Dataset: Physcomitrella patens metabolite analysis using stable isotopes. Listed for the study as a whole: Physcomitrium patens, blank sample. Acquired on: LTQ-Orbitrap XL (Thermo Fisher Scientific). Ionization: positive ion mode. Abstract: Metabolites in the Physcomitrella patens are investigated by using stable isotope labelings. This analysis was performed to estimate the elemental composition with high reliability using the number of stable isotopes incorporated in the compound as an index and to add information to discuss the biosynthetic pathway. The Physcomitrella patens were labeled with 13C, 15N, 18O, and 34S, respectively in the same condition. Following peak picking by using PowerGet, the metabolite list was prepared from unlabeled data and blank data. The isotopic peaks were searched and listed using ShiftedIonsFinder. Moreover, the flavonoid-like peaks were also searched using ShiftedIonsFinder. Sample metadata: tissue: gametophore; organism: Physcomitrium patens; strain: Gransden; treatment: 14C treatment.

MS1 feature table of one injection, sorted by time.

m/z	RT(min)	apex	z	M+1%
744.354	17.33	3.9e5	-	-
360.708	17.33	3.5e5	-	-
372.680	17.33	3.5e5	-	-
374.687	17.33	3.2e5	2	56
381.323	17.33	3.0e5	1	39
531.254	17.33	2.8e5	2	61
361.210	17.33	2.7e5	1	25
187.165	17.33	2.3e5	-	-
192.168	17.33	2.3e5	2	33
245.148	17.33	2.3e5	-	-
372.179	17.33	2.3e5	-	-
188.164	17.33	2.1e5	2	41
530.251	17.33	2.0e5	2	98
188.146	17.33	2.0e5	-	-
247.165	17.33	2.0e5	-	-
532.257	17.33	1.8e5	-	-
743.350	17.33	1.8e5	-	-
286.191	17.36	8.5e5	-	-
380.320	17.36	6.2e5	-	-
287.195	17.36	5.1e5	-	-
314.223	17.36	4.8e5	-	-
244.145	17.36	4.7e5	-	-
421.235	17.36	3.7e5	-	-
288.198	17.36	3.4e5	-	-
188.660	17.36	3.0e5	2	28
375.295	17.36	2.6e5	-	-
248.169	17.36	2.3e5	-	-
120.081	17.36	2.0e5	-	-
198.202	17.36	1.9e5	-	-
316.230	17.36	1.8e5	-	-
188.637	17.36	1.8e5	-	-
188.626	17.36	1.8e5	-	-
289.201	17.36	1.8e5	-	-
188.615	17.36	1.7e5	-	-
188.618	17.36	1.6e5	-	-
300.207	17.36	1.6e5	-	-
187.157	17.38	5.7e5	-	-
392.743	17.38	5.7e5	-	-
421.737	17.38	3.5e5	-	-
422.239	17.38	3.4e5	2	82
188.151	17.38	3.1e5	-	-
315.226	17.38	3.1e5	-	-
187.139	17.38	2.7e5	2	33
187.662	17.38	2.5e5	2	36
420.734	17.38	2.1e5	-	-
350.135	17.38	2.0e5	-	-
188.650	17.38	1.9e5	2	42
187.666	17.38	1.8e5	-	-
187.171	17.38	1.8e5	-	-
373.277	17.38	1.5e5	-	-
187.634	17.38	1.5e5	-	-
187.641	17.38	1.5e5	-	-
351.138	17.38	1.5e5	-	-
187.156	17.41	7.5e5	-	-
393.245	17.41	4.8e5	2	75
187.657	17.41	4.6e5	-	-
392.241	17.41	3.4e5	-	-
842.467	17.41	2.5e5	-	-
784.479	17.41	2.3e5	-	-
187.140	17.41	1.7e5	-	-
373.282	17.41	1.6e5	-	-
187.136	17.41	1.5e5	-	-
339.312	17.43	8.6e5	-	-
171.163	17.43	5.8e5	-	-
340.315	17.43	3.8e5	-	-
215.156	17.43	3.5e5	-	-
171.665	17.43	3.0e5	-	-
843.471	17.43	2.9e5	1	60
841.464	17.43	2.4e5	-	-
429.216	17.43	2.4e5	-	-
428.213	17.43	2.3e5	-	-
785.482	17.43	2.1e5	-	-
786.485	17.43	1.9e5	1	58
341.319	17.43	1.9e5	-	-
395.182	17.43	1.8e5	-	-
172.166	17.43	1.7e5	-	-
783.475	17.43	1.5e5	-	-
214.655	17.46	6.1e5	-	-
394.179	17.46	3.3e5	-	-
413.193	17.48	7.1e5	1	42
302.207	17.48	4.4e5	-	-
393.176	17.48	4.2e5	-	-
303.211	17.48	3.6e5	-	-
304.214	17.48	2.1e5	-	-
223.660	17.48	2.0e5	-	-
313.103	17.48	1.5e5	-	-
295.104	17.51	5.1e5	1	18
673.265	17.51	2.6e5	-	-
672.261	17.51	1.6e5	-	-
208.107	17.53	9.6e5	-	-
322.188	17.53	7.5e5	-	-
180.646	17.53	7.3e5	-	-
359.281	17.53	4.0e5	-	-
577.158	17.53	3.3e5	-	-
576.154	17.53	3.2e5	-	-
674.268	17.53	2.7e5	1	59
181.649	17.53	2.7e5	-	-
324.194	17.53	2.5e5	1	35
578.161	17.53	2.2e5	-	-
360.284	17.53	2.2e5	-	-
575.151	17.53	1.8e5	-	-
579.164	17.53	1.6e5	1	48
323.191	17.56	4.6e5	-	-
673.330	17.56	3.9e5	1	65
672.327	17.56	3.4e5	-	-
671.324	17.56	1.8e5	-	-
265.158	17.58	8.8e5	1	31
523.289	17.58	2.8e5	-	-
213.124	17.58	1.8e5	-	-
379.316	17.61	9.6e5	-	-
411.194	17.61	9.6e5	-	-
210.114	17.61	6.8e5	-	-
380.320	17.61	5.3e5	-	-
412.197	17.61	5.2e5	-	-
273.179	17.61	5.1e5	-	-
191.081	17.61	4.4e5	-	-
211.117	17.61	4.0e5	-	-
314.223	17.61	3.9e5	-	-
517.193	17.61	3.2e5	-	-
146.060	17.61	3.1e5	-	-
212.121	17.61	3.1e5	-	-
289.197	17.61	2.7e5	-	-
512.232	17.61	2.5e5	-	-
381.323	17.61	2.5e5	-	-
192.084	17.61	2.4e5	-	-
522.285	17.61	2.3e5	-	-
315.226	17.61	2.2e5	-	-
289.698	17.61	2.2e5	-	-
524.292	17.61	2.1e5	-	-
188.629	17.61	2.0e5	-	-
188.623	17.61	1.9e5	-	-
466.238	17.61	1.9e5	-	-
290.200	17.61	1.8e5	2	59
316.229	17.61	1.7e5	-	-
120.081	17.61	1.6e5	-	-
272.176	17.63	9.1e5	-	-
235.180	17.63	8.6e5	-	-
274.182	17.63	2.9e5	-	-
518.196	17.63	2.8e5	-	-
519.200	17.63	2.6e5	-	-
413.200	17.63	2.6e5	-	-
511.229	17.63	2.4e5	-	-
198.202	17.63	1.9e5	-	-
578.651	17.63	1.8e5	-	-
159.092	17.63	1.8e5	-	-
513.235	17.63	1.7e5	-	-
188.639	17.63	1.6e5	-	-
578.703	17.63	1.6e5	-	-
188.643	17.63	1.6e5	-	-
585.229	17.63	1.5e5	-	-
520.203	17.63	1.5e5	1	32
556.222	17.66	9.9e5	1	56
205.109	17.66	2.7e5	-	-
187.163	17.66	2.7e5	1	23
205.085	17.66	2.4e5	-	-
187.141	17.66	2.4e5	-	-
587.236	17.66	1.6e5	1	49
559.232	17.66	1.5e5	-	-
171.065	17.68	2.1e5	-	-
586.232	17.68	1.7e5	-	-
321.184	17.71	9.5e5	-	-
395.674	17.73	3.0e5	2	79
187.149	17.73	2.9e5	-	-
390.187	17.78	3.1e5	-	-
391.190	17.78	3.0e5	-	-
392.194	17.78	2.3e5	-	-
371.641	17.81	9.9e5	-	-
325.203	17.81	6.7e5	-	-
326.207	17.81	3.3e5	-	-
327.210	17.81	2.0e5	-	-
428.302	17.81	1.5e5	-	-
215.156	17.84	8.3e5	-	-
372.143	17.84	8.2e5	2	65
135.102	17.84	8.1e5	1	6
200.653	17.84	7.4e5	-	-
215.658	17.84	4.8e5	-	-
201.154	17.84	4.1e5	-	-
398.292	17.84	3.9e5	-	-
216.160	17.84	3.3e5	-	-
178.134	17.84	2.5e5	-	-
399.295	17.84	2.0e5	-	-
202.158	17.84	1.6e5	1	22
216.661	17.84	1.6e5	-	-
170.160	17.86	3.1e5	-	-
231.170	17.86	1.5e5	-	-
386.647	17.97	2.8e5	2	78
223.660	18.03	4.3e5	2	48
163.039	18.03	3.6e5	-	-
601.218	18.07	6.5e5	-	-
602.222	18.07	6.4e5	-	-
603.225	18.07	4.6e5	-	-
600.215	18.07	4.0e5	-	-
604.228	18.07	3.1e5	1	56
395.674	18.10	3.2e5	-	-
147.044	18.17	9.5e5	-	-
463.164	18.17	9.2e5	-	-
464.167	18.17	7.0e5	-	-
392.218	18.17	6.2e5	-	-
324.200	18.17	4.3e5	-	-
148.047	18.17	4.2e5	-	-
